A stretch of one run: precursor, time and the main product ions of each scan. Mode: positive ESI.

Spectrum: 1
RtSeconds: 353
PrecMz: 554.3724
mz: [89.0545, 133.0828, 155.0971, 177.1099, 221.1375, 543.3799, 543.8806, 551.8917, 552.3968, 554.3720]
intensity: [0.03, 0.03, 0.01, 0.03, 0.01, 0.02, 0.02, 0.01, 0.01, 1.00]

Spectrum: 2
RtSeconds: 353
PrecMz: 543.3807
mz: [89.0545, 133.0827, 144.0736, 166.0875, 177.1106, 188.1022, 210.1147, 232.1291, 417.2394, 543.3843]
intensity: [1.00, 0.86, 0.57, 0.63, 0.42, 0.73, 0.49, 0.47, 0.27, 0.29]

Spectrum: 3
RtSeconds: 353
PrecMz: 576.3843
mz: [89.0552, 133.0839, 144.0726, 177.1105, 188.1014, 210.1153, 543.3750, 573.9050, 574.4114, 576.3843]
intensity: [0.03, 0.01, 0.02, 0.01, 0.01, 0.01, 0.01, 0.02, 0.01, 1.00]

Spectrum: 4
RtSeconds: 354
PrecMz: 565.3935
mz: [89.0550, 133.0834, 144.0726, 166.0887, 177.1105, 188.1019, 254.1430, 439.2515, 562.3566, 563.3655]
intensity: [0.88, 1.00, 0.41, 0.46, 0.66, 0.44, 0.27, 0.26, 0.45, 0.27]

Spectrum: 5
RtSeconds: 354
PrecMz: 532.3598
mz: [89.0545, 133.0828, 155.0959, 166.0881, 177.1108, 199.1250, 221.1386, 521.3695, 521.8687, 532.3588]
intensity: [0.03, 0.03, 0.01, 0.01, 0.03, 0.01, 0.01, 0.01, 0.01, 1.00]

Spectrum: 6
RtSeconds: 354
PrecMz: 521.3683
mz: [89.0548, 133.0823, 144.0733, 166.0882, 177.1098, 188.1013, 210.1153, 221.1367, 232.1313, 395.2282]
intensity: [1.00, 0.99, 0.68, 0.75, 0.60, 0.74, 0.51, 0.27, 0.30, 0.30]

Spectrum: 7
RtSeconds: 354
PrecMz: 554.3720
mz: [89.0551, 133.0827, 144.0735, 166.0889, 177.1107, 188.1016, 521.8686, 543.3793, 551.6281, 554.3721]
intensity: [0.02, 0.02, 0.01, 0.01, 0.02, 0.01, 0.01, 0.02, 0.02, 1.00]

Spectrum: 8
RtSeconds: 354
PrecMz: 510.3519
mz: [89.0549, 102.0635, 124.0774, 133.0828, 155.0962, 177.1106, 199.1248, 221.1371, 427.3384, 510.3456]
intensity: [0.06, 0.01, 0.02, 0.09, 0.03, 0.07, 0.02, 0.02, 0.01, 1.00]

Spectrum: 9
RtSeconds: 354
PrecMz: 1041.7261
mz: [1037.7694, 1038.7800, 1039.7823, 1041.7252]
intensity: [0.03, 0.01, 0.01, 1.00]

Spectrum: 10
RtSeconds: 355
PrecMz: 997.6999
mz: [993.7472, 994.7505, 997.6995]
intensity: [0.02, 0.01, 1.00]

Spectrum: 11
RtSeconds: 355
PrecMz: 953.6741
mz: [949.7253, 950.7252, 953.6737]
intensity: [0.02, 0.01, 1.00]

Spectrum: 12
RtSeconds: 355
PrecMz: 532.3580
mz: [85.0979, 89.0567, 133.0835, 144.0732, 188.1013, 199.1254, 232.1294, 521.3660, 521.8701, 532.3588]
intensity: [0.01, 0.02, 0.01, 0.01, 0.01, 0.01, 0.01, 0.01, 0.01, 1.00]

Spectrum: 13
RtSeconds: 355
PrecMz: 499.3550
mz: [85.0960, 89.0547, 133.0826, 144.0752, 166.0891, 177.1098, 188.1025, 210.1143, 232.1287, 373.2169]
intensity: [0.27, 1.00, 0.74, 0.55, 0.43, 0.35, 0.33, 0.40, 0.34, 0.30]

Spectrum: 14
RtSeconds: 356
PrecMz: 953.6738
mz: [949.7197, 950.7232, 953.6742]
intensity: [0.03, 0.01, 1.00]

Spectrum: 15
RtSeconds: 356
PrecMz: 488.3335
mz: [85.0971, 89.0546, 124.0748, 133.0832, 146.0892, 155.0970, 177.1106, 199.1242, 221.1373, 488.3317]
intensity: [0.01, 0.04, 0.01, 0.04, 0.01, 0.02, 0.03, 0.01, 0.02, 1.00]

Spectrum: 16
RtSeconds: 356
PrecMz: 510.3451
mz: [89.0541, 133.0826, 144.0758, 155.0961, 177.1123, 188.1004, 210.1170, 427.3382, 428.3438, 510.3450]
intensity: [0.03, 0.01, 0.01, 0.01, 0.01, 0.01, 0.01, 0.05, 0.02, 1.00]

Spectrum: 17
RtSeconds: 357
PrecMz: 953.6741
mz: [889.6738, 949.7214, 950.7339, 953.6737]
intensity: [0.01, 0.02, 0.01, 1.00]

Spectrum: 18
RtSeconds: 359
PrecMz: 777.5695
mz: [773.6169, 777.5694]
intensity: [0.01, 1.00]

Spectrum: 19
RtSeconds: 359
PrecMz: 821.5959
mz: [817.6475, 821.5956]
intensity: [0.01, 1.00]

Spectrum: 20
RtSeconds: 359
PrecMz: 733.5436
mz: [733.5433]
intensity: [1.00]

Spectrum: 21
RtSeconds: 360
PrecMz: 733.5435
mz: [733.5437, 733.9075]
intensity: [1.00, 0.01]

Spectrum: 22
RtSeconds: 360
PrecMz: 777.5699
mz: [773.6127, 777.5694]
intensity: [0.01, 1.00]

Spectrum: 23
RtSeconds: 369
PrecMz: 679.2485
mz: [337.0582, 337.1059, 338.1068, 365.1360, 366.1390, 367.1410, 537.4488, 603.4447, 675.4738, 677.4930]
intensity: [0.04, 0.44, 0.13, 1.00, 0.26, 0.05, 0.04, 0.10, 0.04, 0.16]

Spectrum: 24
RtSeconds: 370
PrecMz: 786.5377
mz: [186.1239, 337.1129, 365.1346, 679.4660, 783.5881, 783.8574, 784.0516, 784.2198, 784.5526, 786.5381]
intensity: [0.02, 0.02, 0.07, 0.03, 0.03, 0.02, 0.05, 0.02, 0.06, 1.00]

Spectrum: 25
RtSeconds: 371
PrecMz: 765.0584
mz: [108.0813, 115.0716, 117.0873, 137.1059, 166.1241, 175.1313, 204.1541, 233.1748, 262.1949, 291.2152]
intensity: [0.41, 0.78, 0.79, 0.83, 0.38, 1.00, 0.54, 0.91, 0.50, 0.38]

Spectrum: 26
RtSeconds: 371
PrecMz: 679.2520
mz: [195.1584, 261.1100, 337.1074, 338.1011, 365.1371, 366.1411, 537.4466, 603.4443, 604.4211, 677.4893]
intensity: [0.03, 0.04, 0.39, 0.07, 1.00, 0.24, 0.04, 0.16, 0.04, 0.09]

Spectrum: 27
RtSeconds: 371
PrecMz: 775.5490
mz: [115.0712, 117.0876, 175.1323, 186.1207, 215.1451, 244.1631, 273.1866, 302.2100, 331.2264, 505.3322]
intensity: [0.50, 0.97, 0.69, 1.00, 0.77, 0.70, 0.88, 0.52, 0.48, 0.54]

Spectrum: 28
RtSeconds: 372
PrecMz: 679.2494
mz: [289.8586, 337.1048, 338.1071, 365.1370, 366.1374, 603.4373, 667.0259, 675.5127, 677.4559, 677.4902]
intensity: [0.03, 0.58, 0.08, 1.00, 0.14, 0.20, 0.03, 0.05, 0.07, 0.08]

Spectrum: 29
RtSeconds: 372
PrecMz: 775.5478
mz: [99.0753, 117.0871, 175.1303, 186.1227, 215.1428, 244.1646, 273.1866, 302.2073, 505.3345, 563.3750]
intensity: [0.55, 0.59, 0.54, 1.00, 0.84, 0.90, 0.84, 0.48, 0.45, 0.46]

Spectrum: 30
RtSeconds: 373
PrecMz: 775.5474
mz: [117.0873, 175.1305, 186.1223, 215.1430, 244.1657, 273.1877, 302.2071, 447.2921, 679.4597, 771.5175]
intensity: [0.77, 0.62, 0.75, 0.82, 1.00, 0.85, 0.61, 0.56, 0.43, 0.41]

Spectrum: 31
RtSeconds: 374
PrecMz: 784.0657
mz: [157.1168, 175.1296, 215.1458, 273.1866, 365.1355, 447.2895, 505.3336, 679.4655, 781.2681, 784.0679]
intensity: [0.39, 0.40, 0.36, 0.29, 0.56, 0.48, 0.59, 0.36, 0.29, 1.00]

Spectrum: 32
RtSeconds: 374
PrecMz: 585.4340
mz: [181.0783, 199.0693, 407.3771, 430.7630, 558.0191, 565.6644, 582.3521, 582.4476, 583.4564, 585.4348]
intensity: [0.07, 0.06, 0.07, 0.06, 0.18, 0.07, 0.08, 0.09, 0.25, 1.00]

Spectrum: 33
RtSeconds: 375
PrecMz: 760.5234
mz: [108.0813, 117.0870, 137.1024, 157.1214, 175.1318, 195.1464, 204.1543, 233.1758, 262.1959, 291.2181]
intensity: [0.57, 0.58, 0.42, 0.25, 1.00, 0.27, 0.38, 0.56, 0.38, 0.25]

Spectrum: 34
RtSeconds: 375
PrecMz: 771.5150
mz: [117.0866, 186.1220, 233.1726, 244.1651, 273.1881, 302.2106, 447.2928, 563.3748, 691.5038, 771.5137]
intensity: [0.46, 0.65, 0.37, 0.37, 0.34, 0.41, 0.39, 0.34, 0.48, 1.00]

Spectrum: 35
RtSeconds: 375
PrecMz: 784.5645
mz: [117.0846, 177.1198, 186.1223, 215.1528, 313.2005, 365.1406, 487.3225, 503.3147, 781.5802, 784.5673]
intensity: [0.24, 0.22, 0.40, 0.28, 0.19, 0.40, 0.22, 0.23, 0.37, 1.00]

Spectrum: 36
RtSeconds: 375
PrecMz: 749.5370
mz: [87.0415, 117.0872, 133.0810, 137.1055, 175.1288, 262.1853, 291.2170, 337.1069, 747.5191, 749.5302]
intensity: [0.27, 1.00, 0.37, 0.44, 0.45, 0.36, 0.51, 0.29, 0.57, 0.55]

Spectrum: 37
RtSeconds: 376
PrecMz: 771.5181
mz: [117.0873, 157.1024, 175.1305, 186.1238, 215.1445, 244.1639, 337.1038, 563.3748, 691.5018, 771.5163]
intensity: [0.43, 0.37, 0.41, 0.41, 0.51, 0.81, 0.28, 0.27, 0.30, 1.00]

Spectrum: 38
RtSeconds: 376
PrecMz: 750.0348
mz: [87.0392, 108.0806, 117.0896, 137.1031, 166.1262, 175.1284, 233.1723, 337.1042, 425.3263, 746.5412]
intensity: [0.76, 0.94, 0.97, 0.70, 0.98, 0.76, 1.00, 0.69, 0.63, 0.63]

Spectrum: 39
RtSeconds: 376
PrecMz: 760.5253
mz: [87.0404, 108.0829, 115.0715, 117.0872, 157.1185, 166.1270, 175.1330, 204.1514, 233.1742, 349.2531]
intensity: [0.36, 0.31, 0.34, 0.72, 0.39, 0.36, 1.00, 0.29, 0.53, 0.27]

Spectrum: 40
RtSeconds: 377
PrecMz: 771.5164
mz: [117.0852, 175.1348, 186.1205, 233.1745, 244.1654, 273.1847, 447.2936, 505.3418, 769.6762, 771.5137]
intensity: [0.17, 0.16, 0.19, 0.17, 0.24, 0.15, 0.17, 0.18, 0.22, 1.00]

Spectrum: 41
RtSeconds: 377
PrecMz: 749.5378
mz: [87.0781, 115.0692, 117.0870, 157.1180, 233.1716, 291.2205, 337.1075, 747.5311, 747.5900, 749.5392]
intensity: [0.22, 0.38, 1.00, 0.34, 0.37, 0.40, 0.34, 0.30, 0.31, 0.61]

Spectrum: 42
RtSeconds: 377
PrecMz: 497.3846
mz: [239.1677, 280.8683, 354.3065, 354.8153, 381.7873, 426.7991, 489.8034, 495.4243, 495.5814, 497.3834]
intensity: [0.10, 0.11, 0.11, 0.12, 0.12, 0.17, 0.41, 0.10, 0.11, 1.00]

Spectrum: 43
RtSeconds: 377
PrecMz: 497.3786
mz: [381.7963, 426.7753, 426.8058, 489.8055, 490.8097, 494.5588, 494.9909, 495.2618, 495.5704, 497.3824]
intensity: [0.15, 0.07, 0.09, 0.21, 0.07, 0.08, 0.09, 0.09, 0.09, 1.00]

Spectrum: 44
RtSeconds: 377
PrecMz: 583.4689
mz: [89.0573, 191.1799, 337.1568, 355.3393, 395.3704, 396.3776, 413.3749, 558.0123, 581.4408, 581.4963]
intensity: [0.11, 0.11, 0.10, 0.14, 1.00, 0.11, 0.22, 0.10, 0.25, 0.11]

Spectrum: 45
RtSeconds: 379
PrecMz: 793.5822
mz: [99.0769, 115.0712, 117.0895, 137.1050, 166.1270, 175.1299, 204.1524, 233.1763, 262.1949, 291.2176]
intensity: [0.31, 0.31, 1.00, 0.31, 0.32, 0.86, 0.32, 0.88, 0.62, 0.67]

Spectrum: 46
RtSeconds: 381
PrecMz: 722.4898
mz: [495.2681, 551.3298, 552.3314, 607.3921, 608.3928, 663.4533, 664.4575, 665.4605, 685.4297, 686.4309]
intensity: [0.18, 0.33, 0.12, 0.48, 0.22, 1.00, 0.45, 0.10, 0.18, 0.06]

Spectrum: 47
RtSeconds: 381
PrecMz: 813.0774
mz: [117.0843, 145.1200, 175.1311, 186.1200, 273.1851, 337.1036, 447.2901, 467.3178, 621.4255, 813.0870]
intensity: [0.59, 0.44, 0.47, 0.49, 0.36, 0.42, 0.42, 0.34, 0.47, 1.00]

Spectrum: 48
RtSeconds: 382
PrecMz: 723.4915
mz: [439.2050, 495.2647, 551.3288, 552.3342, 607.3936, 608.3931, 663.4528, 664.4575, 665.4616, 685.4343]
intensity: [0.10, 0.24, 0.30, 0.11, 0.39, 0.14, 1.00, 0.43, 0.12, 0.29]

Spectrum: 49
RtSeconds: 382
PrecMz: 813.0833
mz: [390.2550, 447.2956, 503.3281, 505.3387, 563.3866, 679.4576, 737.5114, 795.5469, 811.0037, 813.0824]
intensity: [0.39, 0.53, 0.36, 0.53, 0.48, 0.37, 0.61, 0.33, 0.31, 1.00]

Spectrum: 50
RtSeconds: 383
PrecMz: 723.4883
mz: [439.2027, 495.2654, 551.3301, 552.3312, 607.3918, 608.3913, 663.4546, 664.4572, 665.4597, 685.4379]
intensity: [0.11, 0.27, 0.35, 0.15, 0.50, 0.16, 1.00, 0.46, 0.11, 0.29]

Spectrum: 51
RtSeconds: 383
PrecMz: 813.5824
mz: [99.0774, 115.0706, 117.0862, 152.0826, 186.1212, 244.1635, 302.7141, 438.7845, 447.2979, 813.5853]
intensity: [0.27, 0.28, 0.23, 0.28, 0.24, 0.31, 0.29, 0.24, 0.38, 1.00]

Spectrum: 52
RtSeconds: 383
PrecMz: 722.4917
mz: [439.2034, 495.2675, 551.3306, 552.3312, 607.3907, 608.3950, 663.4546, 664.4550, 665.4644, 685.4383]
intensity: [0.07, 0.13, 0.22, 0.11, 0.33, 0.13, 1.00, 0.48, 0.11, 0.15]

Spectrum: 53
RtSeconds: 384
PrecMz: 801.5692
mz: [117.0876, 175.1304, 186.1220, 215.1453, 244.1660, 273.1853, 389.2538, 447.2968, 563.3765, 621.4147]
intensity: [0.60, 0.47, 1.00, 0.73, 0.53, 0.50, 0.56, 0.55, 0.47, 0.55]

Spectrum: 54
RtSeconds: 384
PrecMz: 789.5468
mz: [99.0758, 115.0723, 117.0868, 137.1035, 157.1195, 166.1255, 175.1303, 200.1202, 233.1725, 262.1953]
intensity: [0.21, 0.35, 0.38, 0.33, 0.29, 0.29, 1.00, 0.31, 0.44, 0.43]

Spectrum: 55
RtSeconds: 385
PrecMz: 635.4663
mz: [89.0546, 272.1971, 321.1338, 335.3106, 443.2101, 617.4417, 618.4526, 619.4517, 633.4597, 635.4650]
intensity: [0.15, 0.12, 0.10, 0.11, 0.13, 0.22, 0.22, 0.10, 0.20, 1.00]

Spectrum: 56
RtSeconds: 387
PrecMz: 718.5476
mz: [440.2075, 495.2627, 551.3317, 552.3318, 607.3920, 608.3991, 663.4561, 664.4503, 715.5322, 718.5513]
intensity: [0.11, 0.21, 0.55, 0.14, 0.61, 0.19, 1.00, 0.21, 0.17, 0.57]

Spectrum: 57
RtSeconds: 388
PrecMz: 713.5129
mz: [307.2712, 337.0990, 365.1411, 592.4395, 609.3621, 653.3171, 709.5690, 709.7467, 711.5432, 713.5221]
intensity: [0.07, 0.06, 0.08, 0.06, 0.07, 0.07, 0.07, 0.08, 0.12, 1.00]

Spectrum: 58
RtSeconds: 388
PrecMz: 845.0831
mz: [175.1344, 337.0982, 841.5827, 841.9158, 842.0862, 842.2390, 842.5830, 843.0664, 843.5811, 845.0820]
intensity: [0.10, 0.13, 0.46, 0.24, 0.09, 0.15, 0.25, 0.11, 0.33, 1.00]

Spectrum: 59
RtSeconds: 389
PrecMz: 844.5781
mz: [369.2504, 389.2549, 432.3013, 591.3801, 841.5795, 841.9102, 842.1033, 842.2499, 842.5933, 844.5792]
intensity: [0.04, 0.03, 0.04, 0.04, 0.20, 0.19, 0.06, 0.13, 0.11, 1.00]

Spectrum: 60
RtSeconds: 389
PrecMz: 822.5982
mz: [87.0398, 108.0805, 117.0875, 137.1039, 157.1208, 166.1250, 175.1309, 233.1727, 291.2178, 367.2712]
intensity: [0.36, 0.33, 0.80, 0.41, 0.38, 0.26, 1.00, 0.31, 0.50, 0.25]

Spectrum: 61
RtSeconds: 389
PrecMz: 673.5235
mz: [203.0930, 307.2745, 337.1104, 365.1361, 506.4593, 612.4884, 670.5009, 671.3257, 671.5013, 673.5244]
intensity: [0.08, 0.08, 0.16, 0.40, 0.07, 0.07, 0.25, 0.08, 0.17, 1.00]

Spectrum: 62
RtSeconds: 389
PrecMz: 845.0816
mz: [337.1029, 841.5812, 841.9091, 842.1024, 842.2409, 842.5862, 843.0566, 843.1164, 843.5724, 845.0833]
intensity: [0.04, 0.07, 0.09, 0.05, 0.05, 0.09, 0.04, 0.05, 0.24, 1.00]

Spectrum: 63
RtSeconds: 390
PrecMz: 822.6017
mz: [108.0799, 115.0712, 117.0871, 137.1036, 166.1276, 175.1306, 204.1512, 233.1736, 262.1976, 291.2216]
intensity: [0.57, 0.29, 0.63, 0.28, 0.28, 1.00, 0.26, 0.73, 0.26, 0.57]

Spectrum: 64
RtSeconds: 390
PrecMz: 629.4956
mz: [83.0803, 166.1310, 203.1019, 252.0919, 337.1063, 473.3653, 553.5261, 626.5079, 627.4939, 629.4941]
intensity: [0.05, 0.05, 0.07, 0.06, 0.07, 0.05, 0.06, 0.07, 0.06, 1.00]

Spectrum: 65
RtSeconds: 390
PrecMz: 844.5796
mz: [101.0928, 117.0860, 233.1750, 563.3904, 841.5834, 841.9166, 842.1095, 842.2476, 842.5940, 844.5833]
intensity: [0.02, 0.02, 0.02, 0.02, 0.06, 0.06, 0.09, 0.05, 0.12, 1.00]

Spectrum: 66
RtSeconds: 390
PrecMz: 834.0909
mz: [117.0886, 157.1030, 175.1326, 186.1222, 215.1456, 244.1647, 273.1861, 389.2488, 505.3360, 679.4598]
intensity: [0.65, 0.63, 0.64, 0.55, 1.00, 0.50, 0.72, 0.42, 0.38, 0.45]

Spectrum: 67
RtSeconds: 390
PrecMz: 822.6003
mz: [99.0763, 108.0815, 117.0871, 137.1038, 157.1186, 166.1263, 175.1328, 204.1530, 233.1737, 291.2149]
intensity: [0.37, 0.51, 0.79, 0.38, 0.28, 0.57, 1.00, 0.44, 0.74, 0.63]

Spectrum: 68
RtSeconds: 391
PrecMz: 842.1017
mz: [87.0384, 99.0761, 117.0864, 186.1245, 331.2214, 447.2886, 833.5923, 834.0934, 834.5989, 842.1013]
intensity: [0.15, 0.23, 0.40, 0.28, 0.16, 0.15, 0.20, 0.23, 0.16, 1.00]

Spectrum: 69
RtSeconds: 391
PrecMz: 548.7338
mz: [108.0852, 113.1317, 117.0867, 137.1005, 157.1184, 175.1299, 233.1706, 291.2154, 440.2614, 545.4193]
intensity: [0.50, 0.26, 1.00, 0.20, 0.40, 0.39, 0.41, 0.26, 0.22, 0.20]

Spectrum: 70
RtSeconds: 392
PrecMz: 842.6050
mz: [117.0872, 175.1314, 186.1251, 291.2161, 302.2050, 447.3039, 563.3793, 621.4180, 679.4612, 842.6057]
intensity: [0.49, 0.60, 0.42, 0.51, 0.42, 0.61, 0.44, 0.59, 0.44, 1.00]

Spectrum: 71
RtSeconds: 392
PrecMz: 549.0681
mz: [87.0410, 108.0812, 117.0887, 118.0918, 137.1036, 175.1266, 233.1738, 337.1099, 404.1315, 547.4515]
intensity: [0.67, 0.91, 1.00, 0.27, 0.54, 0.49, 0.24, 0.27, 0.19, 0.23]

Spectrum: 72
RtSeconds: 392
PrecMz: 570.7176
mz: [128.1174, 174.0925, 203.0907, 215.1570, 261.1389, 283.2669, 305.2864, 319.1696, 467.3876, 553.4596]
intensity: [0.45, 0.60, 0.73, 0.51, 1.00, 0.55, 0.55, 0.70, 0.50, 0.45]

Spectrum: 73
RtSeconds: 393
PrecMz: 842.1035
mz: [117.0862, 175.1301, 233.1760, 273.1912, 390.2554, 505.3397, 564.3851, 621.4229, 795.5474, 842.1021]
intensity: [0.15, 0.28, 0.13, 0.12, 0.15, 0.13, 0.11, 0.25, 0.14, 1.00]

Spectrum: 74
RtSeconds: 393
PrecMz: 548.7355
mz: [99.0752, 101.0900, 108.0830, 115.0736, 117.0857, 175.1313, 233.1765, 291.2143, 367.2758, 470.2697]
intensity: [0.43, 0.58, 1.00, 0.39, 0.84, 0.46, 0.69, 0.51, 0.26, 0.26]

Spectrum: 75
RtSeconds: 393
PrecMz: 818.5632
mz: [99.0772, 108.0804, 117.0870, 137.1050, 166.1240, 175.1312, 204.1526, 233.1745, 262.1953, 291.2141]
intensity: [0.29, 0.29, 1.00, 0.55, 0.36, 0.73, 0.36, 0.86, 0.48, 0.72]

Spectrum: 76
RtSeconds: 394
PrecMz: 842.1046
mz: [115.0729, 175.1318, 215.1474, 244.1647, 273.1914, 447.2953, 679.4679, 737.5117, 840.1224, 842.1023]
intensity: [0.17, 0.24, 0.17, 0.31, 0.15, 0.20, 0.19, 0.18, 0.19, 1.00]

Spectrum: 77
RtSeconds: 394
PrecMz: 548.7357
mz: [87.0403, 97.0589, 108.0826, 117.0882, 137.1051, 175.1303, 233.1739, 291.2178, 298.3456, 349.2688]
intensity: [0.22, 0.19, 0.32, 1.00, 0.34, 0.68, 0.28, 0.42, 0.26, 0.28]

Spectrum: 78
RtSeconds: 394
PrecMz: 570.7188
mz: [117.0876, 175.1301, 194.7698, 203.0902, 233.0135, 262.1261, 268.1721, 311.2799, 443.9994, 570.7186]
intensity: [0.11, 0.08, 0.09, 0.14, 0.09, 0.08, 0.10, 0.09, 0.09, 1.00]

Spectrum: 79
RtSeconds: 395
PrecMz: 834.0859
mz: [117.0862, 175.1291, 186.1227, 215.1448, 244.1658, 273.1889, 302.2084, 331.2281, 360.2512, 447.2952]
intensity: [0.66, 0.74, 0.98, 1.00, 0.98, 0.63, 0.40, 0.44, 0.43, 0.44]

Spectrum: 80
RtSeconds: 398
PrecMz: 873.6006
mz: [175.1315, 233.1761, 292.2083, 337.1025, 537.1998, 869.6279, 871.1232, 871.5942, 871.6407, 873.6013]
intensity: [0.09, 0.09, 0.08, 0.06, 0.06, 0.08, 0.21, 0.12, 0.16, 1.00]

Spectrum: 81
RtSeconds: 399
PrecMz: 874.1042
mz: [175.1319, 176.1339, 243.0974, 337.1127, 496.8292, 505.3361, 871.1292, 871.6215, 872.5949, 874.1026]
intensity: [0.05, 0.05, 0.04, 0.04, 0.06, 0.06, 0.05, 0.06, 0.34, 1.00]

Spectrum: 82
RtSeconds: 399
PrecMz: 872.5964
mz: [97.0635, 195.1345, 217.0941, 233.1848, 554.8586, 680.4662, 869.7152, 870.6136, 870.6600, 872.6006]
intensity: [0.09, 0.08, 0.07, 0.07, 0.07, 0.06, 0.09, 0.06, 0.12, 1.00]

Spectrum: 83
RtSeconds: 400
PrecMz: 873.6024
mz: [185.1144, 186.1255, 365.1437, 418.2928, 737.5051, 822.2159, 870.6412, 871.1250, 871.6133, 873.6008]
intensity: [0.04, 0.07, 0.04, 0.03, 0.05, 0.03, 0.03, 0.09, 0.10, 1.00]

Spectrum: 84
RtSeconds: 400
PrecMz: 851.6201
mz: [101.0924, 115.0731, 117.0847, 157.1189, 166.1278, 175.1303, 195.1456, 233.1756, 262.1934, 291.2137]
intensity: [0.33, 0.53, 0.75, 0.30, 0.50, 0.70, 0.47, 1.00, 0.89, 0.68]

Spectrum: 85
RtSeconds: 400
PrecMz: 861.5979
mz: [101.0923, 117.0871, 243.1562, 244.1633, 273.1883, 737.4981, 795.5461, 858.5758, 859.0797, 859.5784]
intensity: [0.30, 0.60, 0.30, 0.39, 1.00, 0.29, 0.32, 0.65, 0.52, 0.44]

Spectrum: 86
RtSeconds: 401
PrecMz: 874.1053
mz: [117.0879, 186.1239, 302.2089, 505.3423, 621.4227, 871.1254, 871.6258, 872.1172, 872.5919, 874.1021]
intensity: [0.03, 0.03, 0.03, 0.03, 0.03, 0.09, 0.13, 0.04, 0.21, 1.00]

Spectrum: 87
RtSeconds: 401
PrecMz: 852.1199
mz: [99.0758, 108.0806, 115.0717, 117.0871, 157.1184, 175.1298, 204.1486, 233.1724, 262.1937, 349.2549]
intensity: [0.35, 0.34, 0.54, 0.77, 0.29, 1.00, 0.28, 0.95, 0.41, 0.23]

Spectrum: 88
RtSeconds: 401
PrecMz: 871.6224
mz: [186.1222, 244.1690, 302.2151, 505.3320, 534.8723, 563.3804, 621.4340, 737.5051, 853.5884, 862.6141]
intensity: [0.80, 0.79, 0.80, 0.71, 0.74, 1.00, 0.94, 0.83, 0.95, 0.80]

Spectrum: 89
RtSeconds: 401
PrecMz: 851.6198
mz: [108.0822, 117.0862, 137.1026, 157.1205, 175.1332, 204.1555, 233.1728, 262.1958, 291.2167, 349.2603]
intensity: [0.55, 0.73, 0.33, 0.44, 0.96, 0.56, 1.00, 0.47, 0.45, 0.31]

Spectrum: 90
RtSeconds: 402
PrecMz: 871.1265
mz: [157.1028, 175.1346, 186.1185, 215.1498, 233.1756, 445.2694, 448.3100, 563.4117, 679.4700, 871.1202]
intensity: [0.31, 0.33, 0.34, 0.28, 0.35, 0.32, 0.38, 0.23, 0.35, 1.00]

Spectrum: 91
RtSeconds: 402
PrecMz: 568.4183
mz: [87.0380, 99.0751, 108.0802, 117.0874, 118.0903, 157.1180, 175.1314, 224.1688, 233.1744, 565.5692]
intensity: [0.20, 0.11, 1.00, 0.41, 0.12, 0.17, 0.47, 0.12, 0.24, 0.13]

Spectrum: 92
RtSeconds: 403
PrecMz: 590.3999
mz: [155.0912, 177.1148, 203.0896, 275.1168, 357.2042, 358.1906, 389.2490, 587.0549, 587.5471, 590.3991]
intensity: [0.10, 0.06, 0.06, 0.06, 0.13, 0.08, 0.07, 0.07, 0.12, 1.00]

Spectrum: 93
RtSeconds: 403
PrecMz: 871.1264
mz: [117.0887, 157.1011, 175.1288, 215.1429, 244.1659, 389.2583, 505.3380, 679.4623, 795.5253, 871.1193]
intensity: [0.52, 0.43, 0.36, 0.28, 0.24, 0.30, 0.49, 0.44, 0.23, 1.00]

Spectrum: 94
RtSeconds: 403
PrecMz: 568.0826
mz: [108.0815, 117.0868, 137.1028, 166.1267, 175.1302, 262.1949, 411.3641, 485.3726, 486.3783, 565.5615]
intensity: [0.82, 1.00, 0.56, 0.43, 0.73, 0.22, 0.38, 0.34, 0.30, 0.25]

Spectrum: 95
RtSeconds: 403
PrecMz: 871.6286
mz: [99.0744, 175.1295, 186.1218, 389.2521, 447.2931, 506.3478, 621.4216, 853.5858, 862.5967, 871.6228]
intensity: [0.24, 0.29, 0.37, 0.32, 0.31, 0.21, 0.22, 0.21, 0.24, 1.00]

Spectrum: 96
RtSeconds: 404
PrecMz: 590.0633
mz: [99.0765, 193.7713, 203.0902, 204.0924, 214.1161, 233.1134, 328.1803, 587.3129, 587.4623, 590.0647]
intensity: [0.09, 0.08, 0.08, 0.08, 0.07, 0.07, 0.08, 0.09, 0.09, 1.00]

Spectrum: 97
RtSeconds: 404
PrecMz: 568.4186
mz: [108.0821, 117.0873, 137.1049, 166.1246, 175.1288, 233.1758, 411.3623, 485.3769, 486.3813, 565.5731]
intensity: [1.00, 0.69, 0.46, 0.37, 0.66, 0.27, 0.84, 0.67, 0.33, 0.28]

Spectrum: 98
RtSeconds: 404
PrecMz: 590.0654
mz: [81.0234, 115.0713, 174.0691, 261.1264, 287.2076, 290.1531, 371.0408, 447.2928, 587.3205, 590.0696]
intensity: [0.11, 0.10, 0.34, 0.09, 0.10, 0.14, 0.10, 0.10, 0.20, 1.00]

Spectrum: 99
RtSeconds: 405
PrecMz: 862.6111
mz: [117.0860, 157.1192, 175.1310, 186.1219, 215.1453, 244.1660, 273.1851, 302.2094, 331.2259, 563.3789]
intensity: [0.48, 0.47, 0.70, 0.77, 0.77, 1.00, 0.90, 0.93, 0.49, 0.59]

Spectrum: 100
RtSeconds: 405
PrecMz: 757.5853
mz: [101.0923, 365.1430, 380.2434, 433.7381, 502.2063, 587.2943, 708.5906, 754.5761, 755.5814, 757.5817]
intensity: [0.10, 0.09, 0.06, 0.07, 0.06, 0.07, 0.06, 0.08, 0.09, 1.00]

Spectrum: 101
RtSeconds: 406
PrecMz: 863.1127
mz: [117.0868, 175.1311, 186.1226, 215.1455, 244.1660, 273.1873, 302.2076, 331.2291, 621.4175, 737.5018]
intensity: [0.65, 0.64, 0.72, 0.56, 0.69, 1.00, 0.45, 0.53, 0.50, 0.50]

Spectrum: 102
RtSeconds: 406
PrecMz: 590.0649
mz: [117.0886, 194.7742, 203.0900, 232.1126, 249.0623, 277.1156, 337.1076, 587.4695, 588.3125, 590.0646]
intensity: [0.10, 0.09, 0.13, 0.12, 0.12, 0.09, 0.09, 0.10, 0.10, 1.00]

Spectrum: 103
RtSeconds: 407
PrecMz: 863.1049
mz: [175.1314, 186.1235, 215.1440, 244.1656, 273.1877, 302.2090, 331.2289, 505.3356, 563.3782, 621.4198]
intensity: [0.69, 1.00, 0.78, 0.66, 0.70, 0.71, 0.64, 0.59, 0.53, 0.55]

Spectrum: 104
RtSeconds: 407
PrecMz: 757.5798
mz: [99.0754, 195.1571, 305.8749, 313.7011, 411.3599, 438.2980, 445.2394, 755.5137, 755.5754, 757.5791]
intensity: [0.13, 0.08, 0.08, 0.08, 0.08, 0.09, 0.17, 0.09, 0.15, 1.00]

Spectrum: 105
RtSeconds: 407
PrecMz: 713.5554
mz: [360.2374, 365.1378, 367.1050, 691.4760, 710.5618, 710.6940, 711.4981, 711.5645, 711.6052, 713.5579]
intensity: [0.11, 0.13, 0.11, 0.12, 0.14, 0.11, 0.14, 0.24, 0.11, 1.00]

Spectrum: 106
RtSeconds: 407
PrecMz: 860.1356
mz: [101.0910, 117.0866, 175.1308, 186.1239, 215.1437, 244.1666, 273.1885, 302.2074, 563.3773, 679.4556]
intensity: [0.56, 0.60, 0.56, 0.88, 0.75, 1.00, 0.71, 0.87, 0.69, 0.54]

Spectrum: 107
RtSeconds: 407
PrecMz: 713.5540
mz: [133.0848, 286.2778, 337.1009, 365.1400, 367.1783, 497.2803, 672.0023, 709.5266, 711.5213, 713.5527]
intensity: [0.07, 0.04, 0.07, 0.09, 0.05, 0.04, 0.07, 0.05, 0.05, 1.00]

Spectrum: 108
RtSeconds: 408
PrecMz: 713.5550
mz: [234.1764, 283.2662, 285.1624, 297.2909, 338.1062, 471.0575, 709.6134, 710.5927, 711.5753, 713.5540]
intensity: [0.03, 0.03, 0.03, 0.03, 0.04, 0.03, 0.05, 0.04, 0.04, 1.00]

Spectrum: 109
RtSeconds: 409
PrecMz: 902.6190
mz: [152.0438, 175.1284, 680.4281, 708.7880, 887.6618, 899.6339, 900.1414, 900.6334, 900.7155, 902.6271]
intensity: [0.12, 0.10, 0.13, 0.12, 0.10, 0.19, 0.15, 0.32, 0.10, 1.00]

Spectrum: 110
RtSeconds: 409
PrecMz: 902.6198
mz: [101.0916, 388.2300, 795.5618, 899.5557, 899.6337, 900.1182, 900.1605, 900.2851, 900.6514, 902.6223]
intensity: [0.09, 0.10, 0.12, 0.10, 0.18, 0.08, 0.10, 0.20, 0.15, 1.00]

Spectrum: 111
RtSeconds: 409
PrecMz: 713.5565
mz: [86.0255, 216.0577, 227.2036, 295.1793, 337.1031, 338.1108, 515.0917, 711.4289, 711.5736, 713.5546]
intensity: [0.07, 0.05, 0.06, 0.08, 0.06, 0.06, 0.07, 0.06, 0.10, 1.00]

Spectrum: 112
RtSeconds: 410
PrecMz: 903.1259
mz: [244.1582, 679.4672, 899.1266, 899.6412, 899.9473, 900.1447, 900.6599, 901.1473, 901.6113, 903.1262]
intensity: [0.06, 0.06, 0.05, 0.10, 0.06, 0.14, 0.06, 0.05, 0.36, 1.00]

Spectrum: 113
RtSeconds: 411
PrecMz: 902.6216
mz: [117.0887, 166.1300, 273.1884, 563.4019, 621.4214, 899.6641, 900.1371, 900.3155, 900.6497, 902.6174]
intensity: [0.05, 0.05, 0.05, 0.03, 0.05, 0.06, 0.09, 0.03, 0.15, 1.00]

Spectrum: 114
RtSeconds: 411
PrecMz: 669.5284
mz: [101.0528, 217.1006, 234.1647, 337.1065, 365.1295, 366.1493, 380.7516, 389.2662, 666.4332, 669.5284]
intensity: [0.09, 0.06, 0.07, 0.08, 0.08, 0.07, 0.07, 0.10, 0.09, 1.00]

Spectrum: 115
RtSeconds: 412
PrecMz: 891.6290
mz: [117.0855, 175.1293, 186.1235, 244.1659, 273.1891, 302.2062, 331.2245, 887.5925, 888.1041, 888.6008]
intensity: [0.59, 0.67, 0.49, 0.61, 1.00, 0.50, 0.48, 0.76, 1.00, 0.69]

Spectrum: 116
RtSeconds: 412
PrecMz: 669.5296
mz: [166.1210, 179.1460, 292.0650, 325.2003, 365.1320, 473.3012, 625.5275, 644.5870, 667.5532, 669.5272]
intensity: [0.04, 0.04, 0.05, 0.05, 0.08, 0.06, 0.04, 0.04, 0.06, 1.00]

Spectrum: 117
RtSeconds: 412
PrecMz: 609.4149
mz: [108.0828, 181.0954, 233.1742, 267.1606, 297.1190, 337.1089, 386.7121, 529.4124, 530.4120, 609.4153]
intensity: [0.16, 0.25, 0.12, 0.12, 0.11, 0.16, 0.11, 0.65, 0.32, 1.00]

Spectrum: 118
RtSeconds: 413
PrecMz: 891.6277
mz: [101.0916, 117.0877, 186.1237, 215.1432, 244.1639, 273.1857, 621.4225, 887.5956, 888.1010, 888.6025]
intensity: [0.54, 0.66, 0.44, 0.61, 0.49, 0.60, 0.47, 1.00, 0.92, 0.40]

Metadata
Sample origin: Homo sapiens
Mass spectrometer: maXis
Material: skin
Clinical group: healthy
Data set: DrugMetabolism
Keywords: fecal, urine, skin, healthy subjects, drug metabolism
